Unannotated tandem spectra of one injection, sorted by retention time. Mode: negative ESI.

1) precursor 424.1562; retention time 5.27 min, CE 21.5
# m/z (Th)	Rel. Int.
99.9243	67.7
100.9321	21.7
115.9195	37.7
116.9272	4.5
144.9223	48.5
152.9954	2.3
379.1584	100.0

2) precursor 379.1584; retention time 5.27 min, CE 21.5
# m/z (Th)	Rel. Int.
99.9244	5.2
100.9325	1.4
115.9192	2.1
116.9272	8.8
335.1682	1.2
361.1462	2.1
375.1260	2.6
379.1583	100.0

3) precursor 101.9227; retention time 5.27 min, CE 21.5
# m/z (Th)	Rel. Int.
99.9243	100.0
101.9227	54.3

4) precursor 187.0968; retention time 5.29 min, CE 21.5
# m/z (Th)	Rel. Int.
99.9244	2.4
100.9320	2.3
109.0013	1.8
113.9245	4.5
115.9191	2.5
125.0596	2.8
125.0960	45.8
143.8982	4.3
158.8920	8.7
159.8927	8.1
187.0969	100.0

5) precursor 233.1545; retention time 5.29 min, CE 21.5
# m/z (Th)	Rel. Int.
70.5852	3.7
70.5894	1.7
188.9419	1.9
233.1543	100.0

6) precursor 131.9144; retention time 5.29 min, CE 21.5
# m/z (Th)	Rel. Int.
99.9243	6.6
100.9322	5.6
115.9194	100.0

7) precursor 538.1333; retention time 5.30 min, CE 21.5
# m/z (Th)	Rel. Int.
99.9243	96.8
116.9270	8.6
158.9742	9.2
189.2349	3.4
199.8504	85.8
200.8582	100.0
258.9009	11.4
379.1588	45.9
411.9872	4.3
479.0843	9.6

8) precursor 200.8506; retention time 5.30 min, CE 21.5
# m/z (Th)	Rel. Int.
99.9243	100.0

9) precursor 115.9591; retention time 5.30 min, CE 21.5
# m/z (Th)	Rel. Int.
99.9243	100.0

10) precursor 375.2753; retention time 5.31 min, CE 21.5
# m/z (Th)	Rel. Int.
53.7595	23.8
56.1695	25.4
71.1709	100.0
71.1745	52.3
71.1777	36.8
76.6895	28.1
101.4687	26.2
103.8079	27.5
354.8992	27.6

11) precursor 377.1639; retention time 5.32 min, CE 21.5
# m/z (Th)	Rel. Int.
77.0362	1.1
91.0706	1.2
97.9300	4.8
113.9250	1.7
114.9329	7.3
333.1768	2.3
338.9990	1.1
349.0063	1.2
359.1537	2.0
373.1346	2.2
377.1642	100.0

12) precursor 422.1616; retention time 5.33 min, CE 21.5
# m/z (Th)	Rel. Int.
97.9298	76.4
98.9377	16.3
113.9250	44.8
142.9281	41.2
170.8271	7.3
259.7925	11.8
344.3751	8.8
377.1639	100.0

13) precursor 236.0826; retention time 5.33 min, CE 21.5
# m/z (Th)	Rel. Int.
91.9297	17.7
103.9187	48.5
145.9289	16.2
174.0083	20.1
176.0241	71.5
178.0403	100.0
190.9281	16.2
236.0851	18.2

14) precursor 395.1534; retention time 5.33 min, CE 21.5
# m/z (Th)	Rel. Int.
57.0031	2.4
79.1015	2.2
95.8751	2.4
100.9322	6.0
115.9194	21.1
116.9273	5.2
289.2557	2.5
363.1633	32.0
369.7302	2.5
395.1528	100.0

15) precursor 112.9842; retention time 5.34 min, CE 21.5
# m/z (Th)	Rel. Int.
68.9942	100.0
112.9842	9.4

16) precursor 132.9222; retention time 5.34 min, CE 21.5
# m/z (Th)	Rel. Int.
70.8880	2.3
100.9322	10.6
115.9194	100.0
116.9195	4.3
132.9222	19.8

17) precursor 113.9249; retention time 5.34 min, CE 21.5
# m/z (Th)	Rel. Int.
63.0110	0.5
68.9942	18.5
69.9976	18.7
79.9124	0.6
97.9299	11.2
113.9249	100.0

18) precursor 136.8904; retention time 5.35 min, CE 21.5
# m/z (Th)	Rel. Int.
93.0332	5.8
136.8905	100.0

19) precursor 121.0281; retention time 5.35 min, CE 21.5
# m/z (Th)	Rel. Int.
69.6064	1.7
97.2656	4.6
121.0282	100.0

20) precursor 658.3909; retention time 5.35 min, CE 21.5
# m/z (Th)	Rel. Int.
116.9273	3.2
199.1330	2.4
379.1583	100.0
393.1351	2.2

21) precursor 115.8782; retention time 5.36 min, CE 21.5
# m/z (Th)	Rel. Int.
69.5636	9.5
69.5679	18.6
99.9243	100.0
115.8790	5.7

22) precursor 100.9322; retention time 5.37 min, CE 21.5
# m/z (Th)	Rel. Int.
99.9244	22.5
100.8979	0.7
100.9247	19.7
100.9322	100.0
100.9631	0.6

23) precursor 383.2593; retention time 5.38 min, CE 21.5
# m/z (Th)	Rel. Int.
53.9449	1.8
70.9934	11.4
101.9232	3.1
152.1228	2.0
161.9450	2.0
383.2594	100.0

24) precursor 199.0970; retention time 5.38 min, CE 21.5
# m/z (Th)	Rel. Int.
89.0174	12.5
96.9248	38.1
97.9301	42.4
99.9246	59.6
108.9248	14.1
110.9416	36.3
137.0964	19.2
152.9151	20.4
155.1065	69.4
155.8922	17.4
156.8939	60.0
164.8179	13.0
166.8906	15.4
199.0959	100.0

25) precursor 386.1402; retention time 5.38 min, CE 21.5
# m/z (Th)	Rel. Int.
77.9068	13.6
99.9246	58.8
100.9322	22.5
115.9195	32.2
144.9219	49.1
146.0171	11.6
156.9335	11.4
219.1347	12.6
341.1433	100.0

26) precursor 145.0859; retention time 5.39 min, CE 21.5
# m/z (Th)	Rel. Int.
83.0485	3.1
99.9243	5.1
100.9322	65.5
101.0592	2.9
101.9324	7.4
115.9193	100.0
116.9193	10.8
116.9272	4.7

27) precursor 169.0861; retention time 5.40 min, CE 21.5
# m/z (Th)	Rel. Int.
57.0556	4.1
71.0487	14.7
97.0646	5.0
125.0959	100.0
169.0862	49.0

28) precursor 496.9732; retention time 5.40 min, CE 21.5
# m/z (Th)	Rel. Int.
184.0607	80.8
225.9922	100.0
249.2028	83.4
422.2246	93.4
424.2478	98.0

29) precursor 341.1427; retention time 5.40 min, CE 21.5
# m/z (Th)	Rel. Int.
89.9244	1.8
90.9321	2.5
115.9194	1.7
116.9274	7.1
146.9220	12.0
148.9377	1.7
149.9359	8.4
158.9754	2.3
183.8718	1.7
192.9279	6.8
193.9255	7.4
206.8734	9.4
207.8723	4.0
222.8397	4.0
269.2840	3.8
297.1545	2.6
329.1447	1.6
341.1425	100.0

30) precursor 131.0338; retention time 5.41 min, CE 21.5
# m/z (Th)	Rel. Int.
82.0933	2.9
85.0642	5.7
87.0436	13.8
98.9379	6.9
99.9243	29.8
113.9249	100.0
120.8474	3.2
131.0338	9.2

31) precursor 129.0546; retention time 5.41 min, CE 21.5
# m/z (Th)	Rel. Int.
70.9009	21.8
70.9041	44.8
70.9081	78.1
84.9839	28.0
85.0279	58.3
99.9244	100.0
129.0545	46.4

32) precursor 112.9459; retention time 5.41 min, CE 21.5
# m/z (Th)	Rel. Int.
68.9942	100.0

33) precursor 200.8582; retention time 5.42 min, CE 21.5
# m/z (Th)	Rel. Int.
99.9243	8.2
200.8584	100.0

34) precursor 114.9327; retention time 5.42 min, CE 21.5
# m/z (Th)	Rel. Int.
68.9943	9.0
97.9299	10.5
99.9243	88.7
114.9327	100.0

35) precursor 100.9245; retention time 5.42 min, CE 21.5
# m/z (Th)	Rel. Int.
99.9243	27.5
100.8976	0.6
100.9247	22.9
100.9322	100.0
100.9638	0.7

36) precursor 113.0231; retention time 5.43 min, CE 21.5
# m/z (Th)	Rel. Int.
68.9942	100.0

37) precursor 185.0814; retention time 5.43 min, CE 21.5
# m/z (Th)	Rel. Int.
99.9246	14.0
116.9263	12.5
123.0799	19.3
125.0958	16.8
138.8889	15.2
140.8985	58.2
141.0908	100.0
146.1287	10.0
156.8936	81.4
185.0813	87.0

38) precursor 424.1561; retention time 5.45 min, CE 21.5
# m/z (Th)	Rel. Int.
71.0603	2.1
99.9243	70.7
100.9322	19.3
115.9194	43.6
116.9272	4.2
144.9223	47.8
379.1583	100.0
393.1365	2.1

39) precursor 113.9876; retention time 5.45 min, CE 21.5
# m/z (Th)	Rel. Int.
59.0487	3.1
68.9942	100.0
69.9976	93.8
86.0856	3.0
97.9299	67.3
113.9877	13.9

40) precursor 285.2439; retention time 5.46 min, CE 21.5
# m/z (Th)	Rel. Int.
70.9116	23.4
112.9839	4.7
176.8980	5.1
178.9475	4.5
285.2431	100.0

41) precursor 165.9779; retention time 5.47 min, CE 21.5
# m/z (Th)	Rel. Int.
50.9936	4.0
80.0906	5.0
120.1121	4.6
165.9781	100.0

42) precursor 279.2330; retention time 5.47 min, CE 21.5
# m/z (Th)	Rel. Int.
69.0496	4.9
129.0180	0.6
279.2330	100.0

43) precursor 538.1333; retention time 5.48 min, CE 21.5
# m/z (Th)	Rel. Int.
99.9244	96.0
115.9192	5.0
116.9270	8.4
156.9589	6.6
158.9744	12.3
199.8504	82.2
200.8583	100.0
258.9006	13.4
360.9865	3.3
379.1576	49.8
463.0874	4.4
467.4402	3.1
479.0841	7.6

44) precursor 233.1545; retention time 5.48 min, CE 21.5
# m/z (Th)	Rel. Int.
83.0485	2.1
188.9421	1.0
200.2400	0.8
224.1682	0.8
233.1541	100.0

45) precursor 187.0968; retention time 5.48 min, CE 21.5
# m/z (Th)	Rel. Int.
59.0125	1.8
66.9754	1.9
72.9220	1.9
113.9252	2.9
125.0959	47.7
126.0993	2.6
142.8970	6.5
143.8977	8.3
158.8920	13.7
159.8933	13.6
169.0865	2.9
187.0968	100.0

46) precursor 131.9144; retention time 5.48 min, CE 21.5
# m/z (Th)	Rel. Int.
71.0233	2.1
99.9244	5.8
100.9321	6.3
115.9194	100.0

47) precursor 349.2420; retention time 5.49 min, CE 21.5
# m/z (Th)	Rel. Int.
145.8364	1.0
207.1938	1.1
312.2130	1.1
349.2418	100.0

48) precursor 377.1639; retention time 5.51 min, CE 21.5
# m/z (Th)	Rel. Int.
77.0349	0.9
97.9301	5.2
98.9376	1.5
113.9249	1.5
114.9326	7.3
158.9745	1.2
231.8640	1.2
239.0829	1.2
333.1737	2.1
359.1558	2.3
373.1327	2.2
377.1640	100.0

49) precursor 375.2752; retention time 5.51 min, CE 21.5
# m/z (Th)	Rel. Int.
69.2716	100.0
97.2670	9.9
122.5431	5.0
155.5282	5.9
311.5806	5.6

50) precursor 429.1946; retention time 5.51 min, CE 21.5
# m/z (Th)	Rel. Int.
99.0072	13.0
99.9243	9.4
100.9259	5.3
100.9322	34.6
115.9194	100.0
116.9053	2.6
116.9273	5.8
172.9538	27.6
203.8021	3.1
249.9646	3.3
315.7961	3.6
355.1588	3.4
371.1533	17.4
381.1755	7.3
385.1806	2.9
397.0746	2.8
429.1950	45.5

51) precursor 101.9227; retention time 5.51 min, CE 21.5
# m/z (Th)	Rel. Int.
99.9244	100.0
101.9227	94.3

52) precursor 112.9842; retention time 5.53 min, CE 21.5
# m/z (Th)	Rel. Int.
68.9942	100.0
112.9842	9.6

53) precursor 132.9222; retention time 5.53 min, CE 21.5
# m/z (Th)	Rel. Int.
70.8873	3.1
100.9321	11.2
115.9194	100.0
116.9195	4.8
132.9221	20.8

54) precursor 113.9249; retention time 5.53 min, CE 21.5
# m/z (Th)	Rel. Int.
68.9942	17.0
69.9976	14.9
97.9298	10.9
113.9249	100.0

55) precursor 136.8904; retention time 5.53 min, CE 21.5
# m/z (Th)	Rel. Int.
80.0953	0.7
93.0332	4.5
94.9419	0.7
136.8905	100.0

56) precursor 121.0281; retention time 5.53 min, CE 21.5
# m/z (Th)	Rel. Int.
68.8953	1.7
94.0281	3.1
121.0282	100.0

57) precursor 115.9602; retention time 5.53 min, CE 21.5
# m/z (Th)	Rel. Int.
69.3697	33.7
99.9244	100.0
115.9588	5.3

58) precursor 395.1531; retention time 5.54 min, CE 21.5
# m/z (Th)	Rel. Int.
61.0432	1.5
65.0481	1.7
82.9206	2.0
100.9325	4.2
115.9194	20.6
116.9274	4.7
295.3512	1.8
363.1637	34.1
378.1492	4.2
395.1528	100.0

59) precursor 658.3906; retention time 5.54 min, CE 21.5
# m/z (Th)	Rel. Int.
116.9278	2.5
199.1330	2.1
379.1583	100.0

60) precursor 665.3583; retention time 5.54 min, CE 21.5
# m/z (Th)	Rel. Int.
73.9305	5.0
158.9747	1.9
198.0542	1.4
358.2558	1.6
402.7417	1.6
465.1771	2.9
647.2310	1.5
665.3578	100.0

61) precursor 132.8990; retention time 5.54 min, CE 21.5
# m/z (Th)	Rel. Int.
100.9322	6.3
115.9194	100.0
116.9195	3.0
132.8995	2.7

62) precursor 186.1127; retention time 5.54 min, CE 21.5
# m/z (Th)	Rel. Int.
99.9242	4.2
125.0958	80.3
127.8880	5.7
142.8972	9.8
158.8919	29.8
186.1127	100.0

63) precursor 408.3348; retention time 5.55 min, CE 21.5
# m/z (Th)	Rel. Int.
56.0415	31.3
63.9269	28.1
186.9494	32.6
283.9910	38.8
325.7344	37.8
346.1605	100.0
357.0892	35.6
364.1717	85.9
382.1844	88.6

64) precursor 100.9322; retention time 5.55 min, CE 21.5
# m/z (Th)	Rel. Int.
69.9856	3.1
100.9321	100.0

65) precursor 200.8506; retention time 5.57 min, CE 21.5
# m/z (Th)	Rel. Int.
99.9243	100.0

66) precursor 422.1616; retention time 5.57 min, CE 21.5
# m/z (Th)	Rel. Int.
97.9299	71.4
98.9379	20.5
113.9245	38.9
142.9277	43.2
216.2236	7.1
259.7923	9.4
377.1645	100.0
398.0536	7.8

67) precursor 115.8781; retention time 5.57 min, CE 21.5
# m/z (Th)	Rel. Int.
99.9243	100.0

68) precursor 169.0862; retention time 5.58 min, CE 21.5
# m/z (Th)	Rel. Int.
54.9025	4.5
71.0227	20.0
71.0267	9.1
71.0487	6.9
99.1235	4.1
105.9050	3.9
125.0602	4.9
125.0959	100.0
126.0991	4.6
169.0861	36.6

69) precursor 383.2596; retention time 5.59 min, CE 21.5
# m/z (Th)	Rel. Int.
100.9244	2.1
101.9226	1.5
111.1178	1.7
145.8335	1.6
160.0694	1.7
239.1358	1.7
270.8708	1.9
271.7555	1.4
363.3794	1.8
376.4413	1.4
383.2595	100.0

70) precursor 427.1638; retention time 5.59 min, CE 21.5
# m/z (Th)	Rel. Int.
90.9320	14.1
208.1322	8.0
302.0876	8.7
314.9741	8.1
323.1500	8.5
325.1676	12.9
337.1303	7.4
369.1583	100.0
371.1726	9.6
382.1610	23.0

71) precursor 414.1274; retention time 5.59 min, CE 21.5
# m/z (Th)	Rel. Int.
70.0503	13.0
70.0544	63.1
93.8598	6.9
134.8938	21.8
202.2107	7.9
230.7865	8.0
237.7864	7.7
361.7415	9.7
378.1495	8.3
379.1591	100.0

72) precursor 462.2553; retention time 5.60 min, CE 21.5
# m/z (Th)	Rel. Int.
52.9405	10.2
55.0442	9.4
55.9142	9.8
90.8763	9.4
99.9244	17.6
100.9323	36.3
115.0237	9.7
115.9195	100.0
116.9276	12.5
136.9024	15.3
172.9538	36.2
299.2088	11.3
462.2538	56.2

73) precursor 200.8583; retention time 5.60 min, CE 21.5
# m/z (Th)	Rel. Int.
99.9243	8.0
200.8584	100.0

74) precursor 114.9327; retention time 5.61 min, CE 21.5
# m/z (Th)	Rel. Int.
68.9942	9.1
97.9299	9.1
99.9243	83.2
114.9328	100.0

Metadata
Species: Solanum lycopersicum
Acquired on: Thermo Q Exactive Plus Orbitrap
Material: roots
Treatment: hypoxia (48 h waterlogging)
Method: C30 reversed phase, negative mode
Strain: Moneymaker
Extract: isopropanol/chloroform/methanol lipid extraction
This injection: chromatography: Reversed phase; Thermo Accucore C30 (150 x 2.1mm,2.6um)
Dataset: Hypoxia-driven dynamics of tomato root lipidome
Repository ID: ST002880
